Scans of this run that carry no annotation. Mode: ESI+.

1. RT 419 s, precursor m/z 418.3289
tall (>30%): 336.3166, 354.3277
medium (10-30%): 108.0172, 337.3190, 355.3315
short (<10%): 90.0035, 356.3346

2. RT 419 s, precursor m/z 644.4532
tall (>30%): 104.0760, 644.4529
medium (10-30%): 132.0748
short (<10%): 105.0789, 133.0765, 147.0915, 264.2543, 339.1826, 502.4955, 503.5016, 518.4910, 520.5032, 521.5110, 641.4254, 642.4207

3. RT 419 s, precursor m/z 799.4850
tall (>30%): 184.0517, 440.3109, 797.4999
medium (10-30%): 467.2713, 799.4839
short (<10%): 133.0738, 135.0902, 161.1093, 175.0530, 185.0566, 201.1431, 441.3151, 468.2777, 517.2925, 721.4592, 796.4911, 796.6208, 797.6212

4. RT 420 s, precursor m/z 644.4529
tall (>30%): 104.0760, 644.4528
medium (10-30%): 132.0744
short (<10%): 105.0793, 133.0768, 264.2541, 280.2500, 339.1834, 500.4776, 502.4973, 503.4967, 518.4879, 520.5053, 521.5092, 641.4183, 642.4207

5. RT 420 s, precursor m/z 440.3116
tall (>30%): 440.3112
medium (10-30%): 152.0436, 376.3111
short (<10%): 81.0339, 135.0896, 147.0974, 176.0818, 183.0832, 194.0957, 233.1017, 236.1439, 242.1104, 243.1183, 355.1475, 360.3151, 377.3144, 421.2639, 425.2894

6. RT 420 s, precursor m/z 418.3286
tall (>30%): 336.3174, 354.3270
medium (10-30%): 108.0169, 355.3307
short (<10%): 90.0051, 337.3165

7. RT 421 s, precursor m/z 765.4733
tall (>30%): 449.2612, 765.4733
medium (10-30%): 450.2663
short (<10%): 184.0526, 301.2020, 339.1832, 340.1871, 365.2003, 396.2849, 431.2481, 448.2807, 451.2664, 485.2834, 681.4160, 682.4182, 747.4611, 748.4634, 763.4483

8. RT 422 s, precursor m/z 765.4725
tall (>30%): 449.2613, 765.4728
medium (10-30%): 339.1828, 450.2655
short (<10%): 184.0516, 301.2023, 340.1872, 365.2023, 396.2820, 410.3018, 431.2487, 448.2748, 451.2699, 485.2793, 681.4130, 682.4192, 747.4630, 748.4636

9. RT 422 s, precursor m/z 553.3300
tall (>30%): 121.0721, 169.0784, 195.0965, 196.1033, 197.1125, 211.1294, 223.1314, 235.1326, 263.1285, 319.1950, 553.3287
medium (10-30%): 121.0352, 157.0777, 171.0942, 181.0810, 183.0968, 209.1141, 237.1473

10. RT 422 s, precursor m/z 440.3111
tall (>30%): 440.3119
medium (10-30%): 376.3092
short (<10%): 107.0538, 137.0326, 152.0451, 174.0734, 233.1033, 234.1139, 236.1449, 237.0984, 242.1051, 243.1058, 262.0997, 311.1728, 360.3155, 377.3144, 425.2835, 429.1853

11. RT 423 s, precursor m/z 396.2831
tall (>30%): 357.2316, 396.2820
medium (10-30%): 358.2340
short (<10%): 81.0331, 105.0380, 133.0716, 137.0542, 174.0749, 175.0506, 197.1087, 233.1014, 242.1078, 251.1131, 293.1646, 311.1783, 329.1892, 332.2849, 343.1903

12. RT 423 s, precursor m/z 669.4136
tall (>30%): 669.4128
medium (10-30%): 339.1844, 353.2000
short (<10%): 184.0528, 337.1655, 340.1872, 341.1974, 354.2040, 355.1784, 355.2083, 356.1858, 357.2364, 542.4932, 625.4191, 651.4030, 652.4057, 667.3935, 667.5256

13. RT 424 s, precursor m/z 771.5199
tall (>30%): 184.0522, 485.2838, 771.5211
medium (10-30%): 486.2871
short (<10%): 133.0736, 161.1083, 185.0550, 440.3102, 467.2760, 468.2748, 483.2645, 487.2926, 727.4230, 768.4816, 768.5971, 769.5001, 769.6032

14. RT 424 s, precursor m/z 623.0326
tall (>30%): 540.0041, 623.0330
medium (10-30%): 393.9654, 415.9656, 455.9830, 475.9893, 477.9866, 558.0153
short (<10%): 289.9297, 331.9440, 351.9504, 353.9469, 395.9582, 413.9714, 457.9794, 541.0095

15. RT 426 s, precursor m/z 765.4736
tall (>30%): 184.0522, 765.4734
medium (10-30%): 449.2617, 450.2655
short (<10%): 339.1829, 340.1910, 365.2075, 407.2250, 437.1940, 451.2756, 467.2785, 483.2640, 485.2801, 681.4153, 682.4118, 747.4660, 748.4655, 763.4588

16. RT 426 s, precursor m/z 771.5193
tall (>30%): 184.0518, 485.2845, 771.5198
medium (10-30%): 486.2873, 769.5045
short (<10%): 185.0545, 373.2041, 437.1870, 438.1912, 440.3123, 465.2552, 467.2691, 468.2779, 483.2707, 484.2697, 487.2885, 731.4935, 768.4858

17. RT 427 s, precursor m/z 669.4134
tall (>30%): 353.1994, 669.4138
medium (10-30%): 339.1831, 354.2039
short (<10%): 338.1745, 340.1861, 341.1933, 343.1819, 351.1855, 353.2529, 355.1773, 355.2061, 357.1995, 367.1841, 625.4240, 626.4248, 651.4037, 667.3987

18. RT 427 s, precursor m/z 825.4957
tall (>30%): 765.4734, 823.4778, 825.4936
medium (10-30%): 467.2742, 499.2472, 507.2668, 766.4762
short (<10%): 184.0507, 339.1833, 367.1835, 449.2587, 465.2570, 468.2732, 508.2758, 509.2842, 510.2921, 543.2881, 763.4644

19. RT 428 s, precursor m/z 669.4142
tall (>30%): 669.4140
medium (10-30%): 339.1833, 353.1991
short (<10%): 340.1861, 341.1988, 351.1832, 352.1936, 353.2530, 354.2026, 355.1814, 367.1813, 609.3908, 625.4296, 626.4276, 651.4030, 652.4016, 667.3958, 667.5231

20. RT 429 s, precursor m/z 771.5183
tall (>30%): 184.0518, 485.2845, 771.5209
medium (10-30%): 486.2880
short (<10%): 124.9715, 135.0909, 175.0539, 185.0542, 467.2744, 468.2771, 483.2667, 487.2906, 513.3377, 570.4821, 753.5040, 768.5938, 769.5045, 769.5966

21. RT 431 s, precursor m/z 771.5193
tall (>30%): 485.2838, 771.5203
medium (10-30%): 184.0520, 486.2876
short (<10%): 467.2711, 487.2896

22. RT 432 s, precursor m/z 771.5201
tall (>30%): 485.2838, 771.5197
medium (10-30%): 486.2869
short (<10%): 184.0519, 487.2906, 769.5048

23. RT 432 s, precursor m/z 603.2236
tall (>30%): 498.2022, 499.2080, 527.2055, 603.2236
medium (10-30%): 500.2136, 528.2094, 543.2009, 544.2073
short (<10%): 472.2191, 482.2076, 483.2133, 484.1880, 501.2235, 520.2098, 525.1877, 526.1979, 529.1899, 548.2046

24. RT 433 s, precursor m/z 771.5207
tall (>30%): 485.2839, 486.2881, 771.5197
medium (10-30%): 184.0517
short (<10%): 467.2724, 468.2753, 487.2902, 753.5087, 769.5026

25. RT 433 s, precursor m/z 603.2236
tall (>30%): 498.2024, 499.2078, 500.2152, 527.2057, 603.2227
medium (10-30%): 501.2212, 528.2091, 529.2157, 543.2009, 544.2084
short (<10%): 471.2137, 483.2118, 484.1917, 484.2125, 488.2185, 502.2319, 520.2084, 545.2159

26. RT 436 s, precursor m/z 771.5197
tall (>30%): 184.0519, 485.2836, 771.5195
medium (10-30%): 486.2884
short (<10%): 135.0902, 175.0541, 185.0548, 467.2718, 468.2718, 483.2690, 487.2923, 753.5092, 769.5015

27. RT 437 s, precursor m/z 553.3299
tall (>30%): 121.0717, 131.0573, 133.0739, 143.0596, 145.0747, 157.0783, 159.0912, 169.0798, 171.0940, 197.1124, 211.1287, 319.1925, 553.3272
medium (10-30%): 147.0907, 173.1082, 181.0784, 195.0953, 223.1302

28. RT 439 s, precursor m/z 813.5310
tall (>30%): 527.2958, 813.5309
medium (10-30%): 528.2988, 811.5147
short (<10%): 184.0524, 467.2733, 468.2755, 529.3045, 753.5103, 754.5178, 755.5263, 810.4936

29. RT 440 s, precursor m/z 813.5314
tall (>30%): 527.2958, 813.5319
medium (10-30%): 528.3002
short (<10%): 184.0521, 467.2733, 468.2828, 529.3028, 753.5097, 754.5106, 810.4848, 811.5176

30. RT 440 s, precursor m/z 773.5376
tall (>30%): 184.0520, 485.2842, 486.2868, 771.5203
medium (10-30%): 175.0537
short (<10%): 107.0547, 109.0701, 135.0891, 161.1088, 177.0695, 185.0542, 189.0689, 215.0877, 421.2693, 467.2726, 487.2954, 770.5090, 773.5280

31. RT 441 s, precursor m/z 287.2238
tall (>30%): 93.0370, 95.0528, 105.0388, 107.0549, 119.0571, 121.0727, 133.0744, 135.0892, 145.0754, 147.0916, 157.0766, 159.0929, 161.1092, 171.0942, 173.1103, 199.1291, 213.1439, 269.2114

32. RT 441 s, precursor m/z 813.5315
tall (>30%): 527.2957, 813.5317
medium (10-30%): 528.2993
short (<10%): 184.0535, 465.2595, 467.2722, 468.2766, 485.2859, 529.3012, 753.5114, 754.5149, 755.5080, 810.4899, 811.5135

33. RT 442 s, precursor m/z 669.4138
tall (>30%): 353.1994, 669.4136
medium (10-30%): 339.1829
short (<10%): 147.9876, 315.1452, 340.1862, 341.1976, 343.1428, 352.1908, 354.2018, 355.1790, 355.2100, 367.1792, 542.4911, 625.4326, 651.4047, 652.4109, 667.3971

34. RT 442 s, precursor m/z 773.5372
tall (>30%): 184.0518, 485.2845, 771.5205
medium (10-30%): 175.0533, 486.2865
short (<10%): 121.0716, 135.0901, 147.0926, 149.1074, 159.0933, 161.1087, 173.1101, 185.0565, 189.0709, 403.2552, 421.2667, 770.5082, 773.5297

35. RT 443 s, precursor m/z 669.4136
tall (>30%): 353.1999, 669.4133
medium (10-30%): 339.1850
short (<10%): 295.1892, 315.1444, 338.1749, 340.1875, 341.1995, 354.2043, 355.1788, 355.2064, 367.1754, 625.4261, 651.4007, 652.4105, 667.3959

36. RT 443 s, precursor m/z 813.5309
tall (>30%): 527.2955, 813.5303
medium (10-30%): 528.2993
short (<10%): 175.0528, 184.0522, 467.2727, 468.2772, 499.3579, 500.3612, 529.3016, 753.5128, 754.5134, 810.4856, 811.5136

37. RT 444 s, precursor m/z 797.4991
tall (>30%): 467.2725, 797.4987
medium (10-30%): 184.0520, 468.2760
short (<10%): 353.2001, 354.2007, 465.2582, 469.2777, 499.3559, 795.4822

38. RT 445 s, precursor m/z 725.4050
tall (>30%): 725.4048
medium (10-30%): 367.1790, 397.1917, 665.3799
short (<10%): 184.0539, 353.1984, 354.2005, 368.1822, 381.1973, 382.2012, 398.1946, 399.2057, 499.3634, 666.3859, 667.3901, 669.4136, 722.4673, 722.5522

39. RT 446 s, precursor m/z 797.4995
tall (>30%): 184.0521, 467.2725, 797.4949
medium (10-30%): 465.2554, 468.2756, 795.4830
short (<10%): 86.0623, 124.9736, 185.0556, 319.2109, 353.2006, 354.1995, 424.3194, 466.2616, 469.2798, 501.2239

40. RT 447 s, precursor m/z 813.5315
tall (>30%): 527.2963, 813.5299
medium (10-30%): 528.2981
short (<10%): 184.0518, 410.3004, 411.3021, 424.3178, 425.3217, 467.2707, 468.2766, 499.3530, 525.2780, 529.3020, 753.5119, 754.5074, 759.5270, 810.4948, 811.5148

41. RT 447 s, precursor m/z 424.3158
tall (>30%): 424.3156
medium (10-30%): 360.3143
short (<10%): 108.0126, 109.0201, 136.0464, 137.0518, 150.0641, 178.0983, 206.1326, 220.1499, 248.1829, 290.2324, 346.2988, 358.2971, 361.3176, 362.3219, 409.2930, 422.2998

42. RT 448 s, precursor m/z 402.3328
tall (>30%): 338.3316
medium (10-30%): 108.0171, 339.3350

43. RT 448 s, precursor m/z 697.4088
tall (>30%): 353.1993, 367.1793, 697.4086
medium (10-30%): 354.2025, 368.1828
short (<10%): 355.2063, 369.1867

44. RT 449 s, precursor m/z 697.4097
tall (>30%): 353.1995, 367.1795, 697.4086
medium (10-30%): 354.2032, 368.1830
short (<10%): 355.2053, 369.1858

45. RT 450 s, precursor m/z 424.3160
tall (>30%): 424.3159
medium (10-30%): 360.3157
short (<10%): 136.0464, 148.0472, 150.0648, 169.0457, 178.0975, 206.1326, 220.1481, 221.1514, 248.1810, 325.1931, 343.2087, 346.2963, 358.2976, 361.3182, 409.2922, 422.2994

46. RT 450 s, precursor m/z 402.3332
tall (>30%): 338.3319
medium (10-30%): 108.0166, 339.3348
short (<10%): 95.0535, 336.3157, 400.2084

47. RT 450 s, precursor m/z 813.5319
tall (>30%): 527.2957, 528.3000, 813.5311
short (<10%): 184.0516, 467.2720, 529.3019, 753.5123, 810.4918, 811.5149

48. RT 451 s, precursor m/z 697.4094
tall (>30%): 353.1999, 367.1797, 697.4099
medium (10-30%): 354.2016, 368.1837
short (<10%): 355.2040, 369.1885, 637.3972, 639.3957, 695.4008

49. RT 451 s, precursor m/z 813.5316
tall (>30%): 527.2958, 813.5306
medium (10-30%): 528.2983
short (<10%): 184.0520, 467.2741, 529.3063, 753.5092, 810.4913, 811.5087

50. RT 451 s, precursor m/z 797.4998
tall (>30%): 184.0520, 467.2729, 468.2762, 797.4996
medium (10-30%): 353.2012, 795.4831
short (<10%): 185.0578, 354.2036, 465.2565, 469.2797

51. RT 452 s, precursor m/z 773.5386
tall (>30%): 184.0520
medium (10-30%): 135.0901, 175.0533, 771.5157
short (<10%): 107.0552, 109.0705, 123.0882, 133.0731, 147.0910, 149.1065, 161.1091, 173.1112, 177.0692, 185.0548, 189.0704, 201.0701, 201.1435, 486.2893

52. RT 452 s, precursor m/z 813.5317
tall (>30%): 527.2951, 528.2988, 813.5311
short (<10%): 184.0524, 467.2744, 468.2766, 529.3032, 753.5122, 754.5141, 810.4937, 811.5139

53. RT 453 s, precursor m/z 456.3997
tall (>30%): 84.9942, 456.3989
medium (10-30%): 144.0759, 397.3255
short (<10%): 67.0168, 85.9970, 86.0638, 95.0534, 125.1047, 129.0538, 145.0784, 264.2538, 295.2911, 296.2902, 313.2999, 377.3010, 398.3281, 454.2845

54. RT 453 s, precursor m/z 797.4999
tall (>30%): 184.0522, 465.2573, 467.2722, 795.4821, 797.4981
medium (10-30%): 353.1986, 466.2578, 468.2766
short (<10%): 185.0557, 319.2123, 354.2055, 393.1952, 469.2780, 478.3235

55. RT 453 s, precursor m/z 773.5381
tall (>30%): 184.0523
medium (10-30%): 135.0898, 175.0518, 771.5179
short (<10%): 93.0375, 107.0561, 121.0730, 147.0902, 159.0925, 161.1104, 173.1101, 175.1247, 185.0551, 201.0704, 229.1039, 269.1391, 421.2653, 486.2889

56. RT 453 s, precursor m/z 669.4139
tall (>30%): 353.1994, 354.2054, 669.4144
medium (10-30%): 339.1815
short (<10%): 147.9868, 219.0837, 295.1887, 311.1445, 338.1717, 340.1861, 351.1887, 352.1859, 355.2102, 357.1909, 367.1802, 651.3994, 667.4025, 667.5129

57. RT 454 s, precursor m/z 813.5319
tall (>30%): 527.2958, 813.5307
medium (10-30%): 528.2998
short (<10%): 184.0533, 467.2744, 529.3043, 753.5076, 754.5196, 810.4906, 811.5090

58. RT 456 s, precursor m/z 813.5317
tall (>30%): 527.2959, 813.5309
medium (10-30%): 528.2985
short (<10%): 184.0531, 467.2737, 468.2768, 529.3022, 753.5123, 754.5100, 811.5124

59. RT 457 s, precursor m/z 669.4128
tall (>30%): 339.1832, 353.1995, 669.4139
medium (10-30%): 340.1871, 354.2028
short (<10%): 351.1850, 352.1883, 355.1782, 355.2097, 367.1796, 667.3986

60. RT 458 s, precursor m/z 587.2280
tall (>30%): 587.2279
medium (10-30%): 483.2132, 511.2087, 543.2367
short (<10%): 455.2182, 456.2228, 481.1998, 482.2058, 484.2192, 485.2264, 500.2159, 512.2114, 513.2216, 527.2036, 528.2114, 529.2194, 544.2385, 545.2521

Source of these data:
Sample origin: Sarcophyton glaucum
MS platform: maXis
Preparation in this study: Dried coral extracted with dichloromethane-methanol (1:1); reverse-phase C18 LC, ESI positive mode on a Bruker maXis QTOF.
Extract: dichloromethane-methanol (1:1)
Method: C18 reverse phase, ESI positive, maXis
Setting: marine, 5-30 m depth
Material: soft coral, dried
Dataset: Indonesian Marine Soft Coral in Sabang Island 2020
Accession: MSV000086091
